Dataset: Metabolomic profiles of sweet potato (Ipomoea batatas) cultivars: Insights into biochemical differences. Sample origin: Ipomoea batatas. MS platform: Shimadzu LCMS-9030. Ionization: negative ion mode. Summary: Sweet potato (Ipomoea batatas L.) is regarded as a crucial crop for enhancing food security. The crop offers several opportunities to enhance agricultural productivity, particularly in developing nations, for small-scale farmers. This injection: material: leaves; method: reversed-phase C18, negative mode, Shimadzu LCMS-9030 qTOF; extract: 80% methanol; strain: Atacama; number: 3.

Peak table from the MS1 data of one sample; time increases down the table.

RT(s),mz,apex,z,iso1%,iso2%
405,596.0316,2.5e3,-,-,-
405,581.0727,1.7e3,-,-,-
405,595.0325,1.4e3,-,-,-
405,691.3519,1.3e3,-,-,-
405,605.1838,1.1e3,-,-,-
405,580.9810,1.0e3,-,-,-
405,580.1956,2.5e3,-,-,-
405,595.0832,2.4e3,-,-,-
405,596.8334,2.0e3,-,-,-
405,599.3007,1.9e3,-,-,-
405,595.7509,1.5e3,-,-,-
405,580.9231,1.1e3,-,-,-
405,579.9921,9.9e2,-,-,-
405,597.0667,2.3e3,-,-,-
405,393.2761,1.9e3,1,38,-
405,595.6815,1.9e3,1,51,-
405,596.8958,1.8e3,-,-,-
405,595.9492,1.8e3,-,-,-
405,597.4964,1.1e3,-,-,-
405,689.3538,3.0e3,-,-,-
405,596.1685,2.5e3,-,-,-
405,596.1439,2.3e3,-,-,-
405,580.1500,2.2e3,-,-,-
405,595.6540,1.4e3,-,-,-
405,581.4121,1.1e3,-,-,-
406,579.2015,3.7e3,-,-,-
406,696.2179,2.6e3,-,-,-
406,596.4605,1.9e3,-,-,-
406,596.1113,1.9e3,-,-,-
406,579.8893,1.8e3,-,-,-
406,596.0841,2.7e3,-,-,-
406,596.9798,2.5e3,-,-,-
406,407.2922,1.8e3,-,-,-
406,598.0689,1.5e3,-,-,-
406,595.8752,1.5e3,-,-,-
406,595.6050,1.5e3,-,-,-
406,579.8366,1.4e3,-,-,-
406,649.2711,1.3e3,-,-,-
406,579.9416,1.3e3,-,-,-
406,581.0390,1.2e3,-,-,-
